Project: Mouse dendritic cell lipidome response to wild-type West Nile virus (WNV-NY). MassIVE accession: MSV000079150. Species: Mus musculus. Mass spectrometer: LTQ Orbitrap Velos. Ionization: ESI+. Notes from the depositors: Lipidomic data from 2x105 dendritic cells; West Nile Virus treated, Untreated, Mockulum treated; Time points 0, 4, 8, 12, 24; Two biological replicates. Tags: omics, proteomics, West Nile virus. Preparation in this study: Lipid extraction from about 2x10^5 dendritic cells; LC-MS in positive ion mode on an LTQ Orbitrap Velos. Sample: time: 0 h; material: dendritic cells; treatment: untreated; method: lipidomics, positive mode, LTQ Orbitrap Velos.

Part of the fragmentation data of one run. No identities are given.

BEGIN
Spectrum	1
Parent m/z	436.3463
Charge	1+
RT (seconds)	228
228.8590 = 41
322.9425 = 165
324.9489 = 119
337.8408 = 41
373.3824 = 83
389.2893 = 40
391.2415 = 999
418.2246 = 230
419.2301 = 129
427.8637 = 76
END

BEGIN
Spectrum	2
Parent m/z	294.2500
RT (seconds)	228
165.1289 = 30
249.2233 = 76
259.2078 = 57
276.2331 = 22
277.2186 = 999
END

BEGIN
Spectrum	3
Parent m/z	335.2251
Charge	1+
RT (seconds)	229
149.0244 = 53
303.1136 = 20
317.2614 = 999
END

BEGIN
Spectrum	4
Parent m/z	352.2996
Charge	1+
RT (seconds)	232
102.0329 = 170
209.9218 = 138
252.1956 = 181
282.2452 = 215
289.3626 = 337
294.2313 = 999
307.3484 = 391
334.2669 = 448
335.2928 = 398
336.0440 = 197
END

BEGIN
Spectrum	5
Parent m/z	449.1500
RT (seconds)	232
109.0764 = 121
231.0224 = 50
260.0755 = 49
260.9945 = 232
303.1070 = 55
337.0267 = 613
353.7014 = 48
393.0893 = 999
426.5007 = 58
449.1512 = 179
END

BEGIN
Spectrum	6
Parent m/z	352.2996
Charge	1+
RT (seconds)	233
196.9350 = 140
234.1626 = 131
275.0393 = 165
289.2937 = 314
294.3023 = 999
307.3479 = 598
310.2354 = 124
320.3194 = 211
335.3222 = 696
344.3168 = 209
END

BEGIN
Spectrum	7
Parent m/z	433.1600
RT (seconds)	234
318.8925 = 57
320.9492 = 526
322.0565 = 51
322.9401 = 181
347.0161 = 117
377.0681 = 999
378.0608 = 78
388.2296 = 56
415.2268 = 60
416.1652 = 66
END

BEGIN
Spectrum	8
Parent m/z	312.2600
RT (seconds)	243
170.1800 = 209
171.1122 = 52
182.0327 = 37
214.1930 = 401
224.1807 = 48
270.2576 = 56
276.1606 = 80
277.2919 = 179
294.1763 = 999
295.2281 = 219
END

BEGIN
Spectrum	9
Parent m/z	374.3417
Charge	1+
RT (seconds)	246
239.1937 = 133
301.1270 = 278
302.1563 = 104
311.2515 = 461
318.1469 = 111
319.0725 = 220
329.1746 = 999
343.1857 = 93
356.3064 = 401
357.2721 = 154
END

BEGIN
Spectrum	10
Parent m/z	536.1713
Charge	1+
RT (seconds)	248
149.0460 = 511
167.0567 = 180
221.0857 = 80
223.0654 = 105
239.0965 = 70
281.0536 = 440
299.0641 = 999
344.9789 = 232
359.0300 = 151
415.0402 = 499
END

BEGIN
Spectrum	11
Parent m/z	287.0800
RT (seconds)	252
177.0763 = 999
178.1143 = 97
187.1481 = 170
222.9695 = 146
225.1047 = 186
231.0353 = 90
241.1410 = 72
255.0913 = 55
259.2588 = 124
269.1866 = 364
END

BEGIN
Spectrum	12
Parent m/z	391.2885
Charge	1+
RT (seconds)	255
113.0629 = 399
148.9971 = 950
167.0818 = 192
261.1556 = 316
279.1499 = 999
346.2263 = 64
359.2240 = 67
373.2202 = 249
374.4178 = 90
375.1299 = 61
END

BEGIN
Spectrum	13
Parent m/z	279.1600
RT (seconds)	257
149.0651 = 149
151.1381 = 90
167.0625 = 110
179.1975 = 102
195.1382 = 94
205.0294 = 316
223.0912 = 145
243.2631 = 352
261.2056 = 999
262.1669 = 286
END

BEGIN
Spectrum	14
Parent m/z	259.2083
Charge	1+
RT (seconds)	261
159.0864 = 133
161.0776 = 192
175.1734 = 131
185.1257 = 141
189.0999 = 106
213.0824 = 50
227.1403 = 66
231.2235 = 127
241.2283 = 999
242.2440 = 43
END

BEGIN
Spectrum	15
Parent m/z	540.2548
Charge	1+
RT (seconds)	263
313.1227 = 27
331.1335 = 150
369.1860 = 213
377.0951 = 111
387.1968 = 409
409.1214 = 303
433.1582 = 520
439.1325 = 98
465.1847 = 840
495.1952 = 999
END

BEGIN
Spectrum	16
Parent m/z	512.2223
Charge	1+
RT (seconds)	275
295.3362 = 130
421.2252 = 95
427.4337 = 243
439.3183 = 80
493.4209 = 197
494.4063 = 330
495.3792 = 999
496.3173 = 126
502.4456 = 92
503.5137 = 93
END

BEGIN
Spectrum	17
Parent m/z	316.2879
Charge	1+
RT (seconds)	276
156.1959 = 65
242.2029 = 44
257.1897 = 135
262.9053 = 66
271.2293 = 81
272.1280 = 85
280.3258 = 375
298.2934 = 999
299.1736 = 105
307.3010 = 48
END

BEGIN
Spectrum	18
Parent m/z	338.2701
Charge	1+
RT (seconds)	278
115.0723 = 142
143.1484 = 103
198.0958 = 120
293.2611 = 999
294.2888 = 144
295.0712 = 104
296.2048 = 109
308.2581 = 328
320.3092 = 763
321.2941 = 670
END

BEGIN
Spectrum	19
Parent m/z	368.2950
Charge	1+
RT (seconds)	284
142.0513 = 114
181.0285 = 76
198.1138 = 999
290.1774 = 166
318.1729 = 106
327.0804 = 70
332.2224 = 59
336.1907 = 59
338.2689 = 205
350.1994 = 488
END

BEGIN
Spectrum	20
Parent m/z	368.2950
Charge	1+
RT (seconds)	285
234.2009 = 65
290.1704 = 93
310.0383 = 81
323.2278 = 156
327.1993 = 133
332.2361 = 70
336.1278 = 155
338.3827 = 296
350.2604 = 999
351.2689 = 329
END

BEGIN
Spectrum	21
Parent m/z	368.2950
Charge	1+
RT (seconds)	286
198.1705 = 332
280.1294 = 69
290.1418 = 83
310.2563 = 129
323.2263 = 175
327.0678 = 238
332.3437 = 94
338.3439 = 193
350.1970 = 999
351.3155 = 379
END

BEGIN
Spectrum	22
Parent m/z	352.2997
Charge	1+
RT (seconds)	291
123.0894 = 75
166.0363 = 96
193.9980 = 121
289.1602 = 81
294.1620 = 999
297.1714 = 90
307.2471 = 156
334.3359 = 302
335.2157 = 226
343.3432 = 89
END

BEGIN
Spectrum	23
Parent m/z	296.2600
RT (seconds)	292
184.0880 = 27
196.1266 = 34
243.1808 = 79
261.1779 = 187
278.2361 = 359
279.1864 = 999
279.7895 = 34
END

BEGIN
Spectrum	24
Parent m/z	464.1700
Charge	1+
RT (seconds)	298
148.1214 = 17
229.0043 = 41
275.0105 = 203
276.0138 = 88
351.0408 = 32
352.0460 = 35
407.1059 = 98
408.1086 = 442
435.1738 = 24
464.1721 = 999
END

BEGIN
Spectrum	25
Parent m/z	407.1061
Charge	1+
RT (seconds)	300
176.9958 = 53
321.0140 = 47
351.0531 = 999
377.1097 = 111
407.1019 = 174
END

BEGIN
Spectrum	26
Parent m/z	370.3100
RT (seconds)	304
197.0603 = 197
293.2003 = 270
312.2974 = 731
314.1729 = 394
325.1239 = 999
329.0572 = 288
334.2689 = 415
352.1034 = 836
353.0758 = 475
353.6866 = 189
END

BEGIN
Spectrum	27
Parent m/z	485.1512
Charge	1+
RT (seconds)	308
310.3066 = 57
427.3537 = 50
450.5227 = 26
455.2084 = 430
456.2014 = 30
466.4409 = 29
467.4196 = 109
468.3199 = 62
476.7333 = 28
485.1570 = 999
END

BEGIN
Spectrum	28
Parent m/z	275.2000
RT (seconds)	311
149.0417 = 45
159.1919 = 45
163.1589 = 61
177.0924 = 203
179.1048 = 227
229.2470 = 113
239.1446 = 70
247.1826 = 999
257.1588 = 519
258.1130 = 49
END

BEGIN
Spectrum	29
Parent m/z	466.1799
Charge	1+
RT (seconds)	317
394.4438 = 30
403.2534 = 24
409.1522 = 84
410.1729 = 390
421.1977 = 29
434.2945 = 108
437.2351 = 51
448.4842 = 225
449.3013 = 999
END

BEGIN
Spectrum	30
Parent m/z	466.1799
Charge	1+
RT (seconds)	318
278.3152 = 24
322.2477 = 29
403.2322 = 36
409.1386 = 79
410.1064 = 340
421.3011 = 23
434.1740 = 51
437.2455 = 25
448.3878 = 234
449.1538 = 999
END

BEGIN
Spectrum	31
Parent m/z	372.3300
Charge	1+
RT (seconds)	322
116.0671 = 342
208.0981 = 149
260.1493 = 213
295.1000 = 145
309.1683 = 198
327.1987 = 940
340.3297 = 275
354.2508 = 999
355.1449 = 249
356.1864 = 287
END

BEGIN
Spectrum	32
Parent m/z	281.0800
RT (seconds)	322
116.0537 = 25
121.0657 = 45
219.0818 = 28
237.1507 = 28
239.1300 = 999
245.0989 = 38
249.1146 = 31
263.1098 = 64
264.2075 = 77
264.2435 = 27
END

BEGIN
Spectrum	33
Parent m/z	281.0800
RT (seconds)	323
116.0382 = 999
163.0990 = 58
208.0583 = 360
225.2261 = 86
239.2198 = 619
245.2541 = 258
246.1903 = 104
249.2293 = 163
263.2693 = 635
264.2082 = 785
END

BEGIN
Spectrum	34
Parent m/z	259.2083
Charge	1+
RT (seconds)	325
147.0565 = 97
159.1330 = 91
161.1493 = 137
171.1280 = 62
173.1434 = 59
175.1796 = 235
185.1460 = 80
199.1564 = 59
231.1277 = 123
241.1376 = 999
END

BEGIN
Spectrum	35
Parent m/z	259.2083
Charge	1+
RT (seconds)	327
145.1639 = 45
147.0690 = 71
159.0860 = 71
161.0385 = 115
173.1374 = 47
175.1404 = 216
185.1558 = 96
213.2285 = 45
231.2198 = 130
241.1162 = 999
END

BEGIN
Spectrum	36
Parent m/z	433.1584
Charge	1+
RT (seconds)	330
159.0230 = 28
215.1020 = 133
222.9981 = 117
244.9539 = 160
271.2032 = 26
279.0585 = 334
320.9972 = 405
335.1676 = 73
377.0737 = 999
377.9015 = 26
END

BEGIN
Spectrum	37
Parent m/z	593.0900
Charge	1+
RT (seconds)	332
327.0417 = 278
328.1057 = 54
328.9987 = 999
329.9190 = 25
445.0529 = 33
477.2074 = 47
535.3817 = 25
575.1743 = 120
576.1285 = 32
585.4479 = 30
END

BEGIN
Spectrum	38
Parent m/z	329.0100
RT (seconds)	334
98.9851 = 271
116.0539 = 999
118.0497 = 87
158.1551 = 27
174.9936 = 35
230.9646 = 39
299.9691 = 58
329.0084 = 279
END

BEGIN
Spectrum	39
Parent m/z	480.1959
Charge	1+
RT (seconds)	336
395.2674 = 55
422.2830 = 44
424.2459 = 147
425.3692 = 88
433.3272 = 75
435.2594 = 98
451.2816 = 584
452.3685 = 44
462.3592 = 189
463.2462 = 999
END

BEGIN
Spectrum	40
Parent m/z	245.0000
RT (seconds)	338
83.0432 = 626
146.9543 = 426
151.0464 = 256
163.0486 = 999
180.9829 = 151
189.2252 = 134
203.1378 = 220
213.2086 = 160
217.1415 = 150
227.1503 = 201
END

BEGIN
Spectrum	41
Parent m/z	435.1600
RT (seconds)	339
245.0657 = 161
280.1026 = 283
281.0831 = 173
321.0229 = 205
322.0286 = 332
323.0085 = 204
377.0960 = 226
378.1003 = 999
379.0899 = 676
435.1620 = 352
END

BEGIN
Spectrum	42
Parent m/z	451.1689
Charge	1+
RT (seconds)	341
198.9933 = 130
244.9619 = 999
245.7301 = 22
394.2682 = 23
395.1058 = 700
395.7196 = 21
433.2198 = 29
END

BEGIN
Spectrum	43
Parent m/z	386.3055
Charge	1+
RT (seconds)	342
100.0764 = 149
121.9174 = 61
157.0992 = 63
208.7997 = 62
228.0673 = 840
311.0862 = 394
354.1400 = 244
369.1624 = 999
END

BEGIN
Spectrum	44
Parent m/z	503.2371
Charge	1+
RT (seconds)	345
217.0638 = 102
353.2450 = 102
447.2124 = 999
448.1899 = 77
485.3501 = 39
486.2809 = 38
END

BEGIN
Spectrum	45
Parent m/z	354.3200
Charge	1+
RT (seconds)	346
103.1228 = 999
155.0655 = 111
175.1328 = 521
251.2570 = 128
252.1702 = 98
267.0518 = 218
291.2924 = 132
309.1654 = 558
336.3138 = 524
337.2638 = 712
END

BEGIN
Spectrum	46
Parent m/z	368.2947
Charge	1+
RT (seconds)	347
180.8790 = 155
198.1143 = 999
209.9540 = 124
221.7535 = 145
245.1466 = 145
350.2008 = 296
END

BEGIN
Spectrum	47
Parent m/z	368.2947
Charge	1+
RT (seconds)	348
198.0857 = 142
295.1861 = 115
305.2545 = 178
310.2314 = 152
323.3334 = 166
327.1181 = 180
336.3605 = 231
340.3093 = 116
350.2187 = 999
351.0901 = 425
END

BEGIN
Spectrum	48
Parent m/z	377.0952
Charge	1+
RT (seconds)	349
172.1968 = 27
215.2094 = 57
223.1491 = 75
245.0952 = 34
279.1444 = 272
321.0243 = 999
321.9581 = 36
331.3415 = 29
345.2534 = 71
359.2455 = 95
END

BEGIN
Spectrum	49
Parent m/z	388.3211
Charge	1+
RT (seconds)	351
101.0608 = 78
175.0170 = 559
176.0205 = 235
228.0662 = 43
231.0801 = 122
232.0837 = 120
275.0704 = 143
276.0740 = 168
331.1335 = 260
332.1370 = 999
END

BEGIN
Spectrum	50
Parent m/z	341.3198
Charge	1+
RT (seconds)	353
116.0785 = 73
251.2077 = 72
269.1554 = 213
278.2156 = 599
295.2152 = 225
296.2901 = 153
309.1239 = 329
323.2673 = 999
324.1977 = 229
325.1246 = 86
END

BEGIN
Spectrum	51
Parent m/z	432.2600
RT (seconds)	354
159.0814 = 29
205.0798 = 23
215.1336 = 90
223.0697 = 93
227.0197 = 23
244.9987 = 126
279.1329 = 338
321.0562 = 420
377.1399 = 999
387.2136 = 360
END

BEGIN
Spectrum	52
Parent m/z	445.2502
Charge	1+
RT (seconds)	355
334.9462 = 52
389.1156 = 78
399.2514 = 72
409.1026 = 61
409.9087 = 51
413.2746 = 59
427.3400 = 362
428.4732 = 269
429.0869 = 999
436.7594 = 61
END

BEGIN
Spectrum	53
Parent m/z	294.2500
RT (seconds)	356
249.2234 = 51
259.2080 = 54
276.2065 = 29
277.2186 = 999
END

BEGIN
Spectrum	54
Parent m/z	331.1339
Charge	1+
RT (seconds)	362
83.0653 = 104
101.1239 = 37
174.9496 = 659
180.9538 = 73
226.9995 = 87
231.0256 = 399
275.0195 = 999
301.0927 = 25
313.1579 = 21
END

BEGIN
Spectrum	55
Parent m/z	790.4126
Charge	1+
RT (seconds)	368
572.4103 = 195
605.5968 = 455
635.4382 = 274
649.5653 = 999
727.6238 = 196
728.3491 = 327
749.9838 = 406
772.5238 = 329
773.2377 = 541
782.1276 = 313
END

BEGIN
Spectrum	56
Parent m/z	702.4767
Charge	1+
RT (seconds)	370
245.2571 = 34
291.3349 = 37
298.3311 = 280
316.2229 = 999
317.1375 = 62
364.2967 = 54
387.3001 = 170
390.3110 = 82
659.1738 = 45
684.4201 = 135
END

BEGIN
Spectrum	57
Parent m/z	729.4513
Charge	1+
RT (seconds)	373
243.2955 = 29
278.2583 = 174
279.2535 = 49
294.3133 = 32
296.2206 = 373
325.2376 = 34
331.1330 = 192
343.2488 = 111
387.2151 = 999
711.4510 = 48
END

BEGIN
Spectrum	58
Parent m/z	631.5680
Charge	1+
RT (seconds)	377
182.1165 = 53
199.0943 = 340
245.2898 = 94
316.3199 = 89
347.7945 = 52
573.2181 = 44
599.2778 = 48
613.3334 = 398
614.3250 = 999
615.3716 = 107
END

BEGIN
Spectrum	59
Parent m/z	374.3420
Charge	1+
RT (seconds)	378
255.1955 = 461
275.2987 = 204
276.2877 = 313
292.2352 = 260
293.2689 = 449
318.1461 = 313
329.1811 = 694
332.1981 = 201
356.3296 = 963
357.2467 = 999
END

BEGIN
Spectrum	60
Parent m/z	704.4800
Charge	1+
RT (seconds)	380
184.1396 = 229
229.1848 = 145
338.2900 = 187
389.1585 = 234
421.2655 = 165
503.3403 = 455
660.4135 = 271
668.9352 = 301
686.6022 = 559
687.6047 = 999
END

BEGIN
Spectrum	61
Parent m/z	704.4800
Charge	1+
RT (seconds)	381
184.1746 = 311
318.2687 = 543
409.1413 = 183
563.7106 = 601
641.5562 = 243
657.7261 = 289
681.7105 = 309
682.3903 = 206
686.6247 = 757
687.6115 = 999
END

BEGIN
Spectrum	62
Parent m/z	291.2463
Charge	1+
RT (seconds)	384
179.1288 = 76
193.1234 = 104
233.2314 = 97
245.2228 = 129
255.1961 = 91
256.1638 = 192
259.1505 = 99
263.1443 = 125
273.1696 = 999
274.2289 = 970
END

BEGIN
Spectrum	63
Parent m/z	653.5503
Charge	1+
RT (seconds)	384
215.0090 = 314
230.9693 = 307
255.2983 = 346
271.9911 = 327
275.0549 = 362
279.7525 = 310
331.1213 = 999
356.2681 = 652
370.1245 = 295
463.1667 = 449
END

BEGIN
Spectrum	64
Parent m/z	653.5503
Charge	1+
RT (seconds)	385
292.1753 = 124
329.0029 = 134
597.3716 = 538
598.3854 = 182
617.2601 = 183
621.1666 = 122
622.1899 = 212
635.2189 = 371
636.3427 = 999
637.2737 = 342
END

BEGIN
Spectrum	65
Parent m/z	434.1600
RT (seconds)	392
223.0196 = 136
244.9450 = 220
279.0880 = 323
280.0982 = 270
321.0014 = 434
322.0025 = 221
377.0679 = 999
378.1053 = 763
389.2028 = 564
434.1659 = 429
END

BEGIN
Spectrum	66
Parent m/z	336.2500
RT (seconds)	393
163.0202 = 115
194.1289 = 238
208.2569 = 148
272.3315 = 127
276.1883 = 133
291.2628 = 270
304.1777 = 358
317.3014 = 104
318.3221 = 999
319.2462 = 551
END

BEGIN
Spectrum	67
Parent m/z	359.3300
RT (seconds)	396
116.0538 = 999
179.9785 = 101
189.0950 = 129
203.1122 = 113
229.9739 = 374
283.0913 = 101
297.7916 = 101
305.1798 = 633
305.8251 = 106
341.2115 = 486
END

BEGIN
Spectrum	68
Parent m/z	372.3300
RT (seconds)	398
158.0556 = 457
309.2555 = 177
313.1935 = 304
317.0690 = 290
323.2453 = 494
327.0693 = 999
336.1971 = 389
354.2910 = 594
355.1976 = 660
356.1752 = 867
END

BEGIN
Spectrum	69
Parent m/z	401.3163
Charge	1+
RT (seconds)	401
296.3695 = 219
299.1294 = 199
300.3442 = 324
301.2768 = 484
324.2942 = 386
338.3454 = 202
369.1896 = 414
383.3028 = 999
384.2100 = 202
392.9449 = 236
END

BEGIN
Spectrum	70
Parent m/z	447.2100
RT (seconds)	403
161.0749 = 6
165.0324 = 27
241.0644 = 14
297.1280 = 28
335.0844 = 7
353.1904 = 259
391.1468 = 160
447.2100 = 999
END

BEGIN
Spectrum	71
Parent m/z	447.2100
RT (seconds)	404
297.1112 = 24
353.1754 = 481
354.1645 = 32
391.1380 = 999
392.0967 = 40
429.3044 = 67
430.2983 = 53
431.1115 = 58
447.2087 = 193
END

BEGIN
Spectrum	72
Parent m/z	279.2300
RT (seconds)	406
123.0843 = 68
137.0432 = 76
147.1620 = 101
149.1402 = 67
209.1086 = 89
223.1720 = 87
243.1298 = 287
244.1715 = 377
261.1931 = 608
262.1931 = 999
END

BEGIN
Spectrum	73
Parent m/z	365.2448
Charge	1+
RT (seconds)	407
179.1295 = 25
220.1328 = 116
234.1484 = 171
264.1593 = 23
318.2430 = 999
334.2380 = 233
END

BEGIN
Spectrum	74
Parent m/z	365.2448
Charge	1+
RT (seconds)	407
220.1222 = 81
234.1450 = 109
318.2625 = 999
319.0756 = 22
334.2299 = 861
END

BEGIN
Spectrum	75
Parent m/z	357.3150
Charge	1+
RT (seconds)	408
157.1238 = 162
166.1346 = 100
209.1198 = 124
243.0678 = 113
277.2167 = 135
287.0079 = 185
294.2457 = 170
295.2278 = 144
321.1508 = 556
339.1616 = 999
END

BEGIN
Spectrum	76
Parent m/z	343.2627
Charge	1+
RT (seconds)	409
95.0863 = 551
109.1020 = 821
145.1023 = 459
181.8460 = 441
189.1653 = 471
235.0773 = 647
313.0077 = 804
325.0487 = 478
325.1021 = 702
325.2175 = 999
END

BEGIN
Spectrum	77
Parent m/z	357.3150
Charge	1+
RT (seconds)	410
285.1450 = 37
292.2563 = 28
294.2605 = 91
311.2654 = 37
312.2115 = 999
316.1531 = 21
321.2357 = 32
325.2575 = 29
339.1553 = 310
340.1977 = 111
END

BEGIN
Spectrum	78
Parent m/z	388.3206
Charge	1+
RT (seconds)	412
175.0171 = 55
176.0212 = 43
177.0216 = 62
232.0827 = 38
233.0854 = 41
262.2262 = 29
276.0733 = 31
277.0747 = 50
332.1367 = 327
333.1390 = 999
END

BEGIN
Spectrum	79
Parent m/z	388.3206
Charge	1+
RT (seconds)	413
278.2587 = 151
279.2555 = 875
295.2640 = 91
296.2495 = 194
297.2745 = 999
326.2595 = 78
332.1917 = 168
333.1735 = 633
343.1574 = 159
344.2242 = 643
END

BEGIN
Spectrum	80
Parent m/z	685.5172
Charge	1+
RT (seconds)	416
196.2017 = 81
253.1541 = 325
342.0853 = 179
355.1766 = 89
356.1239 = 80
429.1783 = 653
430.1299 = 999
600.8508 = 82
667.3812 = 317
668.3749 = 212
END

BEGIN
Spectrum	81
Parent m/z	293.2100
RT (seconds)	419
163.0851 = 66
171.0592 = 70
223.1030 = 331
247.1952 = 200
257.1935 = 105
258.1713 = 135
261.2170 = 79
265.1722 = 52
275.1828 = 999
276.1663 = 219
END

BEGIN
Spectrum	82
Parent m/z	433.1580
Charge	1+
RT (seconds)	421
215.0972 = 121
223.0056 = 100
245.0424 = 138
279.0691 = 296
321.0042 = 418
335.2032 = 77
377.1056 = 999
378.1150 = 41
387.1780 = 125
388.1919 = 530
END

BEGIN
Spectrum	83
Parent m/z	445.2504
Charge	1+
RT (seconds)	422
337.2360 = 110
341.1311 = 93
399.2417 = 136
400.3731 = 98
401.1839 = 76
413.2191 = 76
417.3938 = 87
427.4284 = 497
428.4051 = 127
429.1025 = 999
END

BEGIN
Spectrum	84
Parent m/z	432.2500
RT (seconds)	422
147.1180 = 82
163.0172 = 23
223.0533 = 41
244.9992 = 170
279.1163 = 31
321.0312 = 76
331.1332 = 836
377.0945 = 159
387.1962 = 999
END

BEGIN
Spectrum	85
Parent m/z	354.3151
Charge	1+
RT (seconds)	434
103.0350 = 959
175.0312 = 636
267.0591 = 697
291.1792 = 212
298.1269 = 406
299.1362 = 298
309.2336 = 228
322.1826 = 627
336.1568 = 615
337.2446 = 999
END

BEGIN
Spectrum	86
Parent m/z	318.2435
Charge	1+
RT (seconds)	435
155.0826 = 25
171.1493 = 25
258.2277 = 21
259.1223 = 37
275.3282 = 21
277.0485 = 21
283.0462 = 27
300.1270 = 544
301.2213 = 258
318.2472 = 999
END

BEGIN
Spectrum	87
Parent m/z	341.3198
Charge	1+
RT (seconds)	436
142.1736 = 55
251.1567 = 74
269.1550 = 999
278.2099 = 219
285.1824 = 53
295.2610 = 54
305.2041 = 59
309.0209 = 70
323.2824 = 829
324.3071 = 71
END

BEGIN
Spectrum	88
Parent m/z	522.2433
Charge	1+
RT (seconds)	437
451.0623 = 62
466.1730 = 111
480.2060 = 999
480.8492 = 45
493.1705 = 751
494.0499 = 26
504.5094 = 33
505.2293 = 28
END

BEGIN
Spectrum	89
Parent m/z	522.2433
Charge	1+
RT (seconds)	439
451.1486 = 49
466.1952 = 100
480.2119 = 999
493.1811 = 668
505.1415 = 28
513.9647 = 27
END

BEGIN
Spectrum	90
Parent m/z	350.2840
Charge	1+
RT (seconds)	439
94.0273 = 472
108.0424 = 177
136.0741 = 179
150.0896 = 109
151.0980 = 999
180.1040 = 96
192.1007 = 242
222.1114 = 257
236.1270 = 605
332.2250 = 165
END

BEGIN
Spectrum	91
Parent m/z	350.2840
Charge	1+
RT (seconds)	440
164.1067 = 190
179.1016 = 221
189.0842 = 233
192.0249 = 277
207.1555 = 271
292.3410 = 535
305.2626 = 202
306.2798 = 191
332.1925 = 999
333.2001 = 242
END

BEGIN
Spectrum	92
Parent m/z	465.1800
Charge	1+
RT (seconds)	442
117.0110 = 54
321.0314 = 51
331.1335 = 914
369.1860 = 154
377.0949 = 394
387.1965 = 680
409.1212 = 134
433.1580 = 999
447.1730 = 50
465.1842 = 207
END

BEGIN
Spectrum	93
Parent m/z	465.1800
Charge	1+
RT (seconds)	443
331.1358 = 36
377.0942 = 24
387.2094 = 628
409.1397 = 197
433.1956 = 999
END

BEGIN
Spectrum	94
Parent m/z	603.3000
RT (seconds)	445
154.0714 = 196
171.1024 = 999
503.3557 = 34
545.3033 = 45
557.3515 = 37
568.3088 = 27
584.7994 = 34
585.4577 = 111
586.1968 = 64
595.1585 = 57
END

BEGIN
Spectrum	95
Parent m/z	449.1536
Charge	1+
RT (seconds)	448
260.9947 = 261
337.0261 = 597
357.0907 = 128
361.1211 = 260
362.1286 = 200
389.1168 = 577
392.1136 = 275
393.0859 = 999
393.1240 = 368
417.1113 = 386
END

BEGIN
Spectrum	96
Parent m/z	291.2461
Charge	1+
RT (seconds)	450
151.1357 = 136
153.1656 = 109
173.1468 = 125
231.1735 = 110
235.1408 = 123
245.2539 = 291
255.2769 = 124
263.1880 = 110
273.2493 = 999
274.2889 = 482
END

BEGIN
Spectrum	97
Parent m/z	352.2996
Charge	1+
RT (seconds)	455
124.8853 = 305
165.1137 = 999
172.0683 = 296
194.1156 = 399
242.1283 = 331
277.2154 = 347
282.1646 = 388
294.8221 = 321
324.7222 = 310
334.1765 = 388
END

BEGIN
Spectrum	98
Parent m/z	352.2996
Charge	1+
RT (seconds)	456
194.1260 = 405
224.0893 = 200
238.2117 = 182
289.1793 = 267
294.2405 = 999
296.2554 = 253
320.1848 = 242
334.2266 = 703
335.2317 = 844
352.3040 = 270
END

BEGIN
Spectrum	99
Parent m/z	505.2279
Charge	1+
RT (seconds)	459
318.2710 = 314
441.3340 = 108
447.2078 = 176
460.3153 = 257
469.1959 = 183
470.2331 = 191
483.8384 = 148
487.4097 = 999
488.3920 = 690
496.3163 = 293
END

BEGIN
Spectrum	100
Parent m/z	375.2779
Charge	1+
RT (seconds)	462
170.1996 = 104
172.0972 = 143
311.3080 = 168
315.2731 = 102
329.3467 = 166
330.3251 = 360
331.3397 = 78
357.2650 = 999
358.1754 = 116
375.2746 = 101
END

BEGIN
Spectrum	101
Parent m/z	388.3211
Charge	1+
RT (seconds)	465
175.0168 = 92
176.0202 = 45
243.2127 = 55
261.2235 = 154
275.0691 = 42
276.0727 = 59
278.2502 = 82
279.2343 = 83
331.1332 = 284
332.1366 = 999
END

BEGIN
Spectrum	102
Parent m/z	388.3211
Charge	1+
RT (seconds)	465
278.2797 = 999
294.2498 = 58
296.2838 = 578
312.2580 = 23
325.2977 = 23
331.1707 = 98
332.1558 = 298
343.2121 = 475
371.3322 = 23
END

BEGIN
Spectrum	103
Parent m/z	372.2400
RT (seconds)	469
295.2375 = 119
309.2029 = 395
323.2847 = 496
327.1923 = 599
336.2858 = 271
337.3256 = 143
340.2302 = 125
354.2525 = 983
355.2125 = 999
356.1557 = 460
END

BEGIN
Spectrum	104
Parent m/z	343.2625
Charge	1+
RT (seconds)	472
164.0627 = 132
181.0800 = 924
186.1158 = 937
194.0605 = 137
271.1807 = 259
290.2520 = 225
294.2086 = 698
295.2274 = 279
325.2094 = 999
326.2390 = 118
END

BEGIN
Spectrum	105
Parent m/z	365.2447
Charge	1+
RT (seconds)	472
165.1138 = 76
206.1171 = 27
207.1120 = 24
220.1327 = 71
221.1280 = 47
239.1387 = 254
250.1435 = 89
318.2430 = 999
334.2381 = 281
365.2444 = 153
END

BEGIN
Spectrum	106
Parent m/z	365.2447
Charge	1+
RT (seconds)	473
165.0701 = 22
194.0778 = 23
195.0670 = 32
220.1505 = 50
239.1117 = 325
318.2344 = 973
334.1931 = 999
335.0376 = 21
END

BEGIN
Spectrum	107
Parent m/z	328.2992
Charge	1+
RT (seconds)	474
174.9922 = 83
177.0603 = 72
251.0269 = 338
252.0822 = 205
252.9810 = 507
273.1110 = 98
283.1796 = 225
292.2425 = 148
310.2104 = 999
311.1769 = 541
END

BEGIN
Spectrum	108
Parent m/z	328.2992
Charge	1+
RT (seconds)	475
251.0605 = 396
252.1166 = 178
253.0628 = 679
268.2193 = 112
283.2707 = 232
292.2919 = 257
293.2523 = 101
296.2436 = 88
310.2920 = 999
311.1993 = 807
END

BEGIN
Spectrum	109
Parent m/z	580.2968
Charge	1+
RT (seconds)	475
128.1081 = 182
129.1113 = 85
387.1959 = 56
395.1042 = 74
433.1580 = 81
451.1679 = 945
480.1946 = 999
493.2155 = 32
522.2420 = 249
562.3309 = 104
END

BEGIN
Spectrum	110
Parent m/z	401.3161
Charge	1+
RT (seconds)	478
191.1641 = 150
193.1271 = 317
211.1689 = 753
301.3648 = 183
341.2654 = 247
345.3495 = 163
355.8137 = 208
369.3970 = 432
370.9149 = 249
383.2227 = 999
END

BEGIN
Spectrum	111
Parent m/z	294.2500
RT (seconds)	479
147.1181 = 37
165.1290 = 45
179.1446 = 29
231.2129 = 24
241.1975 = 49
249.2237 = 40
259.2081 = 101
277.2187 = 999
END

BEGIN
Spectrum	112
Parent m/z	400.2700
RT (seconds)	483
98.9856 = 65
170.1552 = 320
199.0746 = 314
200.0782 = 163
213.0563 = 357
214.0600 = 439
214.1818 = 999
221.1190 = 110
300.1675 = 86
339.3027 = 492
END

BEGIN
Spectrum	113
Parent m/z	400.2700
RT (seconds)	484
199.0616 = 142
214.1600 = 384
299.1367 = 437
300.1477 = 999
323.1931 = 691
337.2997 = 196
355.3017 = 264
368.2422 = 705
382.2938 = 465
383.3225 = 342
END

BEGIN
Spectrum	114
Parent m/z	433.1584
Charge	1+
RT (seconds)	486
215.1172 = 108
223.0038 = 101
245.0173 = 131
279.0438 = 350
321.0104 = 408
335.1602 = 56
377.1054 = 999
387.2388 = 49
388.1929 = 116
416.3020 = 64
END

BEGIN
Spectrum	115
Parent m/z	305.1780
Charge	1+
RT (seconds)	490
159.1181 = 23
245.1547 = 46
249.1158 = 25
259.2079 = 23
270.1873 = 37
273.1511 = 23
287.2012 = 41
288.1981 = 999
288.2345 = 42
305.1794 = 193
END

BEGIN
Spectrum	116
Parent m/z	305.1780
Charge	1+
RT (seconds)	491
151.1292 = 305
243.2551 = 133
245.1660 = 94
249.0916 = 196
259.1537 = 201
270.2334 = 97
273.1185 = 110
277.1529 = 144
287.1301 = 999
288.1698 = 741
END

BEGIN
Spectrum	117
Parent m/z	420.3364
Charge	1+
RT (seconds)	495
357.2968 = 999
375.2786 = 533
402.2878 = 39
403.2209 = 123
END

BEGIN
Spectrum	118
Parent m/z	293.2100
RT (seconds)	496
149.1558 = 51
209.0958 = 54
229.2522 = 37
247.1759 = 392
257.2378 = 73
258.2103 = 62
261.1179 = 78
265.1154 = 46
275.1885 = 999
276.1708 = 509
END
